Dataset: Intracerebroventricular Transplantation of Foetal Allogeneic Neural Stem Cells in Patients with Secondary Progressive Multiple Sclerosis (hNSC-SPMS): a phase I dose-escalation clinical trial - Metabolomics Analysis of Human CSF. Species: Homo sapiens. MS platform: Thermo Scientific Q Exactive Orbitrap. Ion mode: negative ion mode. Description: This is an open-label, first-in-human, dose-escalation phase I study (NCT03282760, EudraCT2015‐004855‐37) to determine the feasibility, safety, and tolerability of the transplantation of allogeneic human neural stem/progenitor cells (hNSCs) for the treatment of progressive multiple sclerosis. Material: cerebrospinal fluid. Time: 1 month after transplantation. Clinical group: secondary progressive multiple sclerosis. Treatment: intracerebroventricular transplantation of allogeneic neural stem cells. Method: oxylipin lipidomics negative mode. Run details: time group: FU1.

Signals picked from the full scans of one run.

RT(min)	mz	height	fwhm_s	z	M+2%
5.39	535.0983	4.9e4	3	1	38
5.39	491.0901	3.3e4	3	1	-
5.39	555.1064	2.9e4	2	-	-
5.39	525.0789	2.5e4	3	-	-
5.39	616.1045	2.1e4	3	-	-
5.40	667.0482	2.4e5	2	1	37
5.40	510.0099	1.9e5	2	-	-
5.40	418.9583	1.5e5	2	1	20
5.40	511.0067	1.1e5	2	1	-
5.40	713.0533	8.0e4	3	1	49
5.40	689.0925	6.8e4	2	1	36
5.40	759.0435	6.8e4	2	1	62
5.40	467.0523	5.0e4	3	-	-
5.40	437.0250	4.4e4	2	-	-
5.40	735.0352	4.1e4	2	1	-
5.40	453.1626	3.7e4	3	-	-
5.40	318.9800	3.7e4	3	-	-
5.40	662.0564	3.6e4	2	1	37
5.40	527.0207	3.1e4	1	-	-
5.40	689.0306	2.6e4	2	-	-
5.40	576.9971	2.2e4	3	-	-
5.40	683.0922	2.2e4	2	-	-
5.40	500.0904	2.1e4	5	-	-
5.40	215.1284	2.1e4	12	-	-
5.40	361.0268	2.0e4	3	-	-
5.41	141.0658	3.1e4	17	-	-
5.41	703.0242	2.6e4	2	-	-
5.41	447.0815	2.4e4	4	-	-
5.41	643.0860	1.9e4	3	-	-
5.42	439.2832	4.0e4	3	-	-
5.44	649.0889	1.2e5	3	1	63
5.44	451.0228	9.6e4	5	1	23
5.44	271.2280	9.5e4	3	1	-
5.44	591.0496	4.4e4	3	1	33
5.44	773.0954	3.0e4	3	1	54
5.44	595.1016	2.0e5	3	1	37
5.44	433.0112	1.4e5	5	1	24
5.44	505.0512	4.2e4	7	-	-
5.44	506.0508	2.3e4	7	-	-
5.44	569.0671	2.3e4	4	1	-
5.45	447.0642	3.2e5	6	1	23
5.45	493.0696	8.7e4	5	1	26
5.45	527.0560	3.6e4	3	-	-
5.45	537.1141	2.4e4	5	1	-
5.45	369.3007	2.0e4	3	-	-
5.46	659.4016	3.5e4	3	-	-
5.46	227.2012	1.0e5	3	1	-
5.46	295.1893	4.2e4	3	-	-
5.46	302.0228	3.8e4	8	-	-
5.48	224.0321	1.1e5	9	-	-
5.48	613.0759	8.7e4	5	-	-
5.48	761.1330	4.3e4	2	1	53
5.48	154.0863	3.2e4	16	-	-
5.48	541.1425	2.2e4	7	1	-
5.48	490.9961	2.1e5	2	1	30
5.48	739.0876	1.8e5	2	1	45
5.48	721.1288	1.7e5	3	1	87
5.48	431.0326	1.7e5	8	1	22
5.48	649.0360	1.2e5	2	1	29
5.48	717.1053	1.1e5	2	1	54
5.48	734.0957	9.5e4	2	1	46
5.48	641.1075	5.8e4	2	1	36
5.48	233.0279	5.4e4	3	-	-
5.48	159.0085	5.0e4	3	-	-
5.48	729.1785	4.6e4	16	-	-
5.48	307.0470	4.3e4	3	-	-
5.48	653.0871	4.1e4	2	1	-
5.48	489.2778	3.8e4	4	1	-
5.48	755.1328	3.6e4	2	1	-
5.48	241.1806	2.6e4	16	-	-
5.48	748.1475	2.3e4	3	1	-
5.48	786.0932	1.9e4	1	-	-
5.49	685.4171	3.0e4	3	1	-
5.49	138.0548	2.2e4	16	-	-
5.50	597.0802	5.2e4	3	1	24
5.50	568.3620	5.7e4	3	1	-
5.50	150.9877	2.3e4	7	-	-
5.50	269.0340	2.0e4	4	-	-
5.51	374.0631	5.4e4	7	-	-
5.51	343.0527	2.9e4	6	-	-
5.51	327.2330	1.2e5	2	1	-
5.51	731.0669	7.6e4	4	1	56
5.51	691.4278	4.7e4	5	1	-
5.52	255.2329	3.0e5	3	1	-
5.52	659.0269	1.1e5	3	1	38
5.52	585.5101	3.7e4	2	-	-
5.52	643.0857	3.4e4	2	1	-
5.52	116.9195	2.8e4	6	-	-
5.52	613.5413	2.5e4	2	-	-
5.52	475.1597	2.0e4	2	-	-
5.53	297.2436	5.9e4	5	1	-
5.53	717.4439	2.9e4	5	-	-
5.53	352.2857	1.9e4	2	-	-
5.53	655.0680	4.3e4	3	-	-
5.53	583.0278	2.2e4	2	-	-
5.54	613.0759	1.5e5	3	1	34
5.54	649.0546	3.2e4	2	1	86
5.54	659.0817	1.9e4	2	-	-
5.55	499.0899	6.6e4	12	-	-
5.55	301.0231	2.7e5	7	-	-
5.55	497.0929	1.1e5	12	-	-
5.55	282.9948	7.2e4	8	-	-
5.56	557.0596	1.8e5	3	1	59
5.56	785.0926	8.6e4	2	1	54
5.56	672.9144	3.0e4	2	-	-
5.56	165.2612	2.4e4	3	-	-
5.56	765.1300	1.9e4	1	-	-
5.56	181.0974	1.9e4	15	-	-
5.57	490.9968	2.7e5	3	1	26
5.57	739.0874	1.6e5	2	1	44
5.57	649.0355	6.6e4	2	1	39
5.57	447.0819	5.7e4	1	-	-
5.57	755.1329	5.3e4	2	1	-
5.57	724.1276	3.8e4	2	-	-
5.57	641.1074	3.6e4	3	1	45
5.57	627.0558	2.7e4	4	1	-
5.57	163.0606	2.6e4	3	-	-
5.57	740.1219	2.4e4	1	-	-
5.57	747.1191	2.4e4	1	-	-
5.57	589.0707	2.2e4	2	-	-
5.57	761.1325	2.3e5	3	1	48
5.57	734.0961	1.1e5	3	-	-
5.57	735.0966	8.9e4	2	1	31
5.57	457.3171	5.0e4	3	-	-
5.57	775.1473	4.8e4	3	1	49
5.57	525.0789	3.0e4	2	-	-
5.57	760.1168	2.9e4	2	-	-
5.57	759.1142	2.9e4	3	-	-
5.57	388.0970	2.5e4	3	-	-
5.57	222.6833	2.4e4	3	-	-
5.57	565.0152	2.1e4	3	-	-
5.58	611.1147	5.2e4	3	1	46
5.58	775.1841	3.2e4	3	1	55
5.58	127.0372	2.2e4	3	-	-
5.58	473.3061	2.1e4	2	-	-
5.59	657.0468	7.4e4	3	1	42
5.59	515.0515	5.6e4	2	-	-
5.59	463.2340	5.4e4	17	1	-
5.59	345.0320	3.9e4	1	-	-
5.59	475.1597	3.5e4	2	-	-
5.59	474.1922	3.3e4	3	-	-
5.59	596.1015	3.3e4	2	-	-
5.59	418.9587	3.0e4	3	-	-
5.59	311.2016	2.7e4	3	-	-
5.59	469.1618	2.1e4	1	-	-
5.59	625.1299	2.0e4	4	-	-
5.60	537.1138	3.0e5	2	1	-
5.60	509.0103	9.3e4	2	1	-
5.60	421.0298	8.2e4	2	-	-
5.60	256.2360	7.1e4	4	-	-
5.60	302.9849	6.9e4	3	1	-
5.60	575.0880	6.1e4	2	-	-
5.60	519.1032	5.7e4	2	1	-
5.60	627.1463	5.2e4	2	1	-
5.60	667.5335	5.0e4	2	-	-
5.60	574.0909	4.5e4	2	-	-
5.60	524.0618	3.3e4	1	-	-
5.60	383.1024	3.3e4	1	-	-
5.60	505.1499	3.2e4	2	-	-
5.60	540.1116	3.1e4	1	-	-
5.60	584.1186	2.9e4	1	-	-
5.60	585.1166	2.4e4	3	-	-
5.60	375.0244	2.4e5	4	-	-
5.60	407.2650	5.6e4	2	-	-
5.61	112.9842	2.8e5	6	-	-
5.61	473.2813	1.9e5	3	-	-
5.61	100.9322	3.1e5	5	-	-
5.61	283.2642	2.7e5	4	1	-
5.61	303.2332	1.3e5	1	-	-
5.61	269.2122	7.7e4	21	-	-
5.61	101.9323	7.0e4	2	-	-
5.61	323.2205	6.3e4	5	-	-
5.62	375.0592	1.2e5	3	-	-
5.62	567.1603	1.0e5	4	-	-
5.62	191.0190	8.6e4	13	-	-
5.62	378.2754	8.2e4	2	-	-
5.62	120.9595	7.5e4	3	-	-
5.62	419.0516	6.6e4	4	-	-
5.62	301.0232	3.0e5	3	-	-
5.62	339.0016	2.5e5	3	-	-
5.62	281.0157	2.2e5	3	-	-
5.62	120.8254	2.0e5	3	-	-
5.62	549.1300	2.0e5	3	1	-
5.62	643.0851	1.1e5	3	-	-
5.62	355.0336	8.7e4	2	-	-
5.62	120.9417	8.2e4	3	-	-
5.62	162.8925	5.3e4	19	-	-
5.63	639.1266	2.5e5	3	1	-
5.63	115.4047	2.1e5	2	-	-
5.63	431.1230	2.0e5	2	-	-
5.63	529.1036	1.9e5	3	-	-
5.63	566.1633	1.5e5	5	-	-
5.63	653.0893	1.5e5	3	-	-
5.63	283.9944	1.2e5	3	-	-
5.63	301.0056	1.2e5	3	-	-
5.63	461.8405	1.2e5	2	-	-
5.63	340.2032	6.6e4	2	-	-
5.63	537.1330	2.2e5	3	-	-
5.63	635.0546	1.8e5	3	-	-
5.63	208.9757	1.4e5	3	-	-
